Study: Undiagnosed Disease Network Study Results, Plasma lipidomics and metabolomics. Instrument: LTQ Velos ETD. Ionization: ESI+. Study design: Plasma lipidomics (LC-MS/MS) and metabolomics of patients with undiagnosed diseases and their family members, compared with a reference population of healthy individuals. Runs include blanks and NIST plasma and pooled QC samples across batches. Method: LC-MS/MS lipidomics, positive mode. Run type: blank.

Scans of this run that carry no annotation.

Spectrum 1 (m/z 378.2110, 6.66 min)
(85.090 6), (97.070 37), (99.058 23), (101.047 21), (109.007 7), (111.092 12), (113.027 23), (114.939 26), (123.060 22), (127.044 8), (137.140 7), (141.036 15), (142.102 8), (157.047 22), (180.978 8), (195.115 19), (196.146 7), (216.995 11), (222.047 6), (248.158 8), (250.200 6), (262.113 7), (302.148 6), (303.205 10), (315.097 10), (317.227 9), (318.247 27), (320.322 21), (337.178 14), (340.089 7), (342.274 15), (343.120 33), (350.314 8), (355.131 7), (360.157 100), (361.257 67)

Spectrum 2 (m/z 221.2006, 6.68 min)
(109.070 5), (119.135 6), (125.008 5), (133.127 3), (137.071 10), (147.142 3), (161.096 18), (163.148 8), (165.041 9), (177.147 7), (179.087 17), (193.092 19), (203.181 100)

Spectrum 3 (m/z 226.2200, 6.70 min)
(86.115 45), (100.138 45), (122.085 10), (124.161 3), (127.149 6), (129.120 4), (136.023 5), (138.165 3), (141.060 19), (141.970 7), (152.174 3), (155.145 9), (166.055 54), (167.172 100), (168.154 6), (169.156 4), (180.116 21), (184.088 5), (190.134 7), (192.227 4), (208.174 60)

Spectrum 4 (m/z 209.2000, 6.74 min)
(100.065 9), (109.020 3), (113.021 13), (121.123 5), (123.117 9), (124.161 4), (125.036 4), (135.145 8), (139.084 12), (147.012 3), (149.075 43), (151.126 17), (152.034 13), (153.085 8), (163.170 13), (166.982 48), (173.084 7), (177.086 3), (181.119 15), (182.191 19), (191.096 100)

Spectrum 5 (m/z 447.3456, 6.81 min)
(85.034 36), (86.123 7), (99.057 29), (100.048 8), (113.056 4), (115.020 6), (122.998 5), (137.092 4), (141.015 100), (142.056 59), (148.994 9), (149.954 4), (156.965 6), (167.048 4), (168.947 3), (267.219 4), (288.129 8), (289.114 58), (290.101 96), (307.184 14), (308.132 29), (318.237 7), (348.820 5), (371.183 6), (381.318 4), (385.163 5), (386.161 4), (389.120 4), (390.366 4), (402.327 3), (403.210 12), (412.328 3), (413.194 13), (430.303 26), (431.218 41), (439.794 12)

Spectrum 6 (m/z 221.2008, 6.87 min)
(99.071 8), (109.063 7), (111.044 5), (113.134 9), (121.061 13), (123.082 5), (125.050 7), (133.061 8), (135.113 7), (145.075 6), (147.057 7), (149.044 5), (159.113 7), (161.043 29), (163.087 35), (165.089 17), (175.090 25), (177.066 12), (178.014 7), (179.083 26), (180.063 5), (193.138 10), (203.096 100), (203.956 7)

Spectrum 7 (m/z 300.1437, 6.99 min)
(141.091 3), (199.036 5), (200.092 4), (224.143 3), (240.243 6), (241.216 6), (253.058 3), (254.136 15), (257.278 5), (264.249 3), (265.237 6), (268.245 5), (282.238 45), (283.152 100), (284.211 9), (284.998 6)

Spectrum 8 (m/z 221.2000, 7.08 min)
(107.129 4), (109.054 7), (121.151 4), (125.047 4), (133.152 7), (147.169 11), (149.136 4), (161.119 19), (163.131 22), (165.036 12), (175.166 12), (179.142 21), (191.082 6), (193.179 3), (203.234 100), (204.126 9)

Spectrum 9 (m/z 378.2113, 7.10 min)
(95.065 8), (97.030 21), (99.034 21), (101.049 13), (108.972 10), (111.035 9), (113.065 15), (115.118 16), (122.940 9), (123.916 7), (125.048 11), (140.984 9), (142.006 9), (155.037 9), (157.041 11), (168.976 8), (171.056 12), (191.143 8), (195.044 10), (196.167 19), (220.179 7), (222.121 6), (248.136 15), (266.243 6), (315.118 14), (318.035 14), (319.123 9), (320.159 10), (332.372 7), (336.079 9), (337.111 7), (342.318 5), (343.241 18), (350.397 7), (360.223 100), (361.239 63)

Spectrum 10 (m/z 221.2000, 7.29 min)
(109.038 3), (112.989 3), (121.001 6), (123.122 4), (125.048 10), (132.997 6), (135.043 4), (137.130 10), (147.028 6), (153.118 5), (155.049 10), (159.145 5), (161.060 11), (163.050 18), (165.081 4), (175.069 27), (179.056 24), (180.212 4), (192.966 11), (203.175 100)

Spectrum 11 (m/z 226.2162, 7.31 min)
(86.123 64), (122.140 12), (123.156 22), (141.049 21), (150.969 5), (163.973 6), (167.174 100), (180.212 16), (198.134 4), (208.248 53), (209.183 15), (210.030 3)

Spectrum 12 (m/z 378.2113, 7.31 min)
(97.064 40), (99.044 100), (104.103 28), (113.059 33), (115.075 56), (117.142 25), (123.080 45), (136.112 39), (140.913 28), (141.091 49), (177.126 29), (196.102 31), (235.094 31), (358.818 29)

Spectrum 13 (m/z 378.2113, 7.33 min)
(97.031 21), (98.986 23), (101.067 12), (111.045 12), (113.026 10), (114.035 6), (115.050 14), (123.156 15), (129.004 5), (131.029 8), (137.044 6), (139.032 10), (141.147 15), (150.873 7), (155.049 10), (156.998 21), (170.892 8), (181.143 7), (195.119 18), (248.235 17), (262.093 7), (274.173 11), (275.257 8), (297.126 8), (304.213 8), (314.252 11), (315.214 16), (316.302 13), (318.126 23), (320.306 19), (336.072 5), (343.058 8), (346.114 7), (350.661 6), (360.298 100), (361.173 48)

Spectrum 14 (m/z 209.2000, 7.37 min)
(95.107 4), (107.115 4), (121.094 4), (124.037 4), (135.026 9), (137.057 5), (139.067 18), (149.007 32), (151.175 12), (152.163 8), (153.096 8), (163.140 23), (167.028 49), (177.134 6), (181.188 19), (182.220 24), (191.090 100), (191.951 4)

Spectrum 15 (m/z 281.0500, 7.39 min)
(123.107 6), (137.057 4), (153.099 3), (155.031 3), (166.130 3), (168.211 8), (169.137 7), (175.127 4), (180.227 4), (181.180 6), (193.122 5), (205.240 4), (207.146 3), (221.129 20), (223.142 7), (235.233 16), (239.210 6), (245.237 20), (246.284 3), (253.294 6), (263.139 100), (264.192 6)

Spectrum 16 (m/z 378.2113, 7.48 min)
(95.085 35), (97.065 53), (99.044 100), (113.078 33), (115.075 64), (123.080 86), (164.107 38), (183.079 29), (214.947 30), (227.934 33), (297.261 29), (360.246 29), (360.287 44)

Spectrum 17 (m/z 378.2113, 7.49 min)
(93.094 13), (97.131 12), (99.023 22), (109.000 18), (113.103 20), (115.048 14), (123.135 27), (124.057 8), (131.012 11), (133.036 8), (139.030 9), (141.032 15), (156.996 35), (195.231 18), (196.164 31), (229.083 9), (231.207 11), (236.096 8), (248.196 18), (251.221 12), (265.292 8), (290.299 14), (293.278 16), (296.257 8), (301.236 11), (316.312 15), (317.959 17), (320.115 9), (333.243 22), (334.729 9), (337.029 19), (342.073 13), (343.212 17), (360.292 100), (361.238 90), (369.271 8)

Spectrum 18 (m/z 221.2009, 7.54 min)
(97.062 10), (101.045 4), (109.118 11), (110.869 12), (113.038 6), (123.107 9), (125.081 12), (133.131 5), (139.020 7), (147.108 6), (161.097 27), (163.070 22), (164.167 4), (165.156 11), (177.046 7), (179.158 30), (180.056 3), (193.176 19), (193.987 5), (203.170 100), (204.089 6)

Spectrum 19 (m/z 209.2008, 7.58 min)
(100.114 10), (109.143 4), (113.111 4), (121.017 5), (123.154 5), (124.000 6), (135.071 12), (139.083 17), (148.966 36), (151.055 14), (153.006 10), (166.217 6), (167.115 36), (177.092 3), (191.156 100), (192.168 4)

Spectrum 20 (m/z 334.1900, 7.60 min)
(97.100 34), (99.095 23), (101.081 45), (109.037 15), (111.044 17), (112.941 24), (115.002 25), (120.991 9), (122.974 18), (124.946 10), (127.032 9), (131.016 10), (137.016 7), (139.042 8), (141.060 9), (149.051 11), (151.004 7), (155.059 16), (156.952 23), (167.041 14), (169.059 29), (170.985 37), (185.065 9), (187.005 16), (204.049 8), (225.099 7), (227.149 8), (257.190 15), (267.180 14), (271.170 11), (275.101 12), (298.223 10), (299.178 26), (315.354 13), (316.268 39), (317.173 100)

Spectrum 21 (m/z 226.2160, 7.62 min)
(100.114 41), (114.040 3), (122.135 7), (123.149 6), (126.101 4), (127.152 5), (136.041 8), (139.034 6), (141.034 25), (142.152 7), (144.042 6), (150.135 8), (152.167 3), (155.187 3), (166.186 52), (167.113 100), (169.023 7), (179.233 4), (180.163 10), (184.179 4), (192.103 3), (194.196 6), (198.106 6), (208.160 59)

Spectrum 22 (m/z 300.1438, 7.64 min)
(240.230 14), (241.122 5), (242.166 4), (254.193 6), (255.096 4), (264.247 7), (265.283 4), (268.282 5), (282.178 33), (283.167 100)

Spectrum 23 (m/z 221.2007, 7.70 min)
(111.062 4), (113.089 5), (123.128 4), (124.125 3), (133.159 4), (149.080 13), (157.069 4), (161.156 15), (163.116 19), (165.094 4), (175.104 18), (177.111 8), (179.122 12), (193.221 7), (203.137 100), (204.141 7), (205.118 5)

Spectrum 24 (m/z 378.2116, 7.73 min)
(95.036 16), (97.089 38), (98.975 25), (101.085 12), (109.041 8), (113.025 40), (114.951 41), (123.063 22), (124.998 8), (130.986 9), (133.014 16), (141.051 30), (141.995 9), (156.062 17), (157.085 17), (165.088 16), (193.164 12), (195.106 40), (196.074 28), (231.278 14), (243.128 12), (248.146 34), (292.142 8), (293.096 11), (302.303 9), (304.222 20), (316.270 10), (318.145 35), (320.363 22), (333.372 12), (336.250 19), (337.219 12), (343.182 46), (359.347 24), (360.221 100), (361.189 86)

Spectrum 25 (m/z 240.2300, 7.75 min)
(100.017 78), (114.040 5), (123.112 3), (127.044 5), (134.150 5), (140.139 3), (141.081 12), (155.124 5), (164.174 15), (176.864 4), (180.116 5), (181.207 100), (183.135 4), (194.119 8), (195.217 4), (195.932 3), (198.128 4), (203.931 4), (211.168 3), (212.203 5), (222.098 47), (223.158 17)

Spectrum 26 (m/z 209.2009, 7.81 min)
(109.034 9), (113.028 4), (121.093 4), (123.084 6), (135.067 7), (136.975 5), (138.115 4), (139.100 11), (145.032 3), (148.954 29), (151.006 14), (152.121 8), (153.141 10), (163.080 12), (166.141 5), (167.074 33), (180.983 11), (182.151 14), (191.038 100), (191.957 8)

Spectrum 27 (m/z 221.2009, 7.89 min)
(80.991 4), (108.995 5), (111.030 3), (121.088 4), (125.098 5), (133.084 5), (137.054 13), (146.866 5), (151.838 6), (153.124 4), (161.045 11), (161.908 3), (163.129 24), (164.134 4), (165.105 6), (175.127 18), (177.031 10), (193.209 11), (203.090 100)

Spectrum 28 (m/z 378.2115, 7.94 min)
(85.061 14), (94.957 12), (97.091 38), (99.069 13), (101.047 21), (109.016 9), (111.053 22), (113.024 28), (115.069 26), (117.059 9), (123.005 19), (124.958 11), (126.993 10), (142.112 18), (152.924 9), (157.064 49), (177.081 9), (184.887 9), (195.070 57), (196.168 22), (204.015 9), (227.115 12), (248.090 36), (293.085 10), (315.088 10), (317.671 20), (318.292 13), (320.164 13), (342.178 20), (343.145 38), (346.133 14), (350.324 20), (355.106 14), (359.214 14), (360.205 100), (361.176 73)

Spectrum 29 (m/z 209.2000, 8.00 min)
(81.074 3), (109.026 9), (113.060 10), (123.139 4), (135.077 12), (139.160 11), (145.167 4), (149.092 39), (151.082 22), (152.159 5), (153.148 10), (163.141 9), (167.043 49), (168.139 4), (173.182 6), (177.163 6), (181.207 8), (182.149 30), (191.193 100), (191.984 4)

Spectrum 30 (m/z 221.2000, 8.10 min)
(109.041 4), (113.116 14), (123.166 4), (125.111 12), (133.167 14), (149.161 7), (151.158 8), (159.985 4), (160.974 13), (162.057 7), (163.063 26), (164.946 13), (175.088 20), (177.182 10), (179.176 11), (185.197 10), (189.193 4), (193.151 15), (203.082 100)

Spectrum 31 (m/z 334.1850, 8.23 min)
(85.086 9), (95.093 11), (97.058 45), (99.020 25), (100.967 43), (109.022 35), (111.099 29), (112.965 49), (115.071 41), (121.044 7), (125.159 9), (141.135 12), (148.941 22), (151.011 11), (155.038 11), (157.059 24), (167.064 43), (169.115 41), (171.116 45), (181.178 10), (182.939 9), (200.148 7), (204.036 11), (229.167 8), (241.306 8), (243.101 8), (247.301 9), (257.174 20), (271.115 9), (274.248 13), (275.057 18), (298.017 13), (299.112 43), (315.369 15), (316.291 44), (317.155 100)

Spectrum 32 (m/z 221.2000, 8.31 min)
(109.121 4), (111.033 4), (123.110 3), (125.028 6), (133.093 8), (137.050 3), (138.936 3), (161.003 25), (163.206 10), (165.194 3), (175.188 22), (177.085 5), (179.094 11), (190.992 4), (193.092 8), (203.075 100), (203.998 5)

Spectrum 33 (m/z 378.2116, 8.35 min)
(83.037 13), (85.072 11), (95.042 11), (98.983 31), (101.058 12), (111.093 20), (113.009 30), (114.994 12), (123.008 19), (125.083 18), (133.020 15), (137.021 9), (140.997 17), (142.049 14), (151.014 10), (156.031 23), (157.071 23), (196.091 17), (217.026 11), (219.266 11), (223.021 15), (231.053 8), (248.185 24), (251.293 12), (260.323 9), (290.145 14), (304.223 8), (316.334 9), (318.199 13), (332.285 11), (334.105 10), (337.038 13), (342.378 12), (343.296 25), (360.283 100), (361.228 66)

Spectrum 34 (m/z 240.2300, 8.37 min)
(69.081 3), (82.006 5), (86.082 4), (100.055 100), (101.002 4), (114.148 3), (140.139 6), (141.085 19), (154.096 4), (180.146 10), (182.054 5), (194.068 7), (195.060 6), (197.137 4), (198.126 17), (199.129 5), (204.141 7), (205.221 8), (222.210 46), (223.172 19)

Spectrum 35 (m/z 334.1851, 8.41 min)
(85.087 11), (95.083 10), (97.096 59), (99.131 25), (101.067 46), (109.075 22), (111.072 26), (113.006 42), (115.029 51), (123.113 17), (125.013 8), (131.102 12), (139.065 8), (141.149 22), (149.128 20), (151.105 22), (155.170 11), (157.064 16), (167.047 30), (169.003 38), (170.935 38), (173.165 8), (181.114 7), (183.142 9), (188.088 8), (204.199 11), (241.205 8), (243.077 11), (257.222 24), (274.072 29), (275.059 9), (289.167 9), (290.178 11), (299.223 36), (316.333 42), (317.222 100)

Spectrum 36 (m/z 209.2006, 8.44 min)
(109.067 3), (111.084 5), (113.142 4), (121.074 5), (133.008 4), (138.958 4), (149.085 32), (151.125 24), (152.132 9), (153.063 3), (163.055 13), (167.063 36), (167.962 4), (173.092 4), (181.152 5), (191.091 100), (192.226 6)

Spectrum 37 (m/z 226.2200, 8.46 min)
(100.098 45), (109.029 3), (123.096 9), (125.153 5), (128.150 4), (135.125 4), (136.059 7), (141.178 27), (150.168 21), (154.091 4), (166.125 63), (167.190 100), (167.895 5), (184.169 15), (184.922 7), (192.204 5), (198.141 13), (208.217 67), (209.268 20)

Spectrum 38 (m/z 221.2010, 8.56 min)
(97.091 4), (101.003 5), (109.126 5), (110.939 7), (112.982 5), (122.008 4), (123.052 8), (124.930 4), (132.883 7), (137.110 9), (151.154 8), (159.160 9), (161.090 15), (163.112 14), (164.056 3), (165.069 10), (175.186 29), (177.135 11), (178.112 3), (179.127 17), (189.129 4), (193.106 13), (203.086 100)

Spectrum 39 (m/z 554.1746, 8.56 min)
(91.034 32), (123.039 41), (127.921 36), (133.086 69), (179.948 34), (189.838 41), (209.075 34), (230.012 34), (255.231 100), (309.761 38), (313.180 51), (344.911 38)

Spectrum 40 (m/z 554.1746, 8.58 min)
(122.096 3), (123.053 4), (175.185 3), (193.030 4), (205.184 3), (235.089 4), (309.156 4), (313.188 6), (327.271 14), (371.158 32), (398.324 3), (399.316 4), (403.424 4), (424.326 7), (433.386 3), (438.274 6), (453.429 4), (465.432 4), (466.336 6), (468.203 3), (469.211 8), (479.375 4), (491.487 4), (493.336 12), (494.226 13), (495.316 13), (496.248 16), (501.370 6), (507.481 5), (508.330 3), (510.361 4), (519.213 16), (535.592 14), (536.479 45), (537.529 100), (545.133 5)
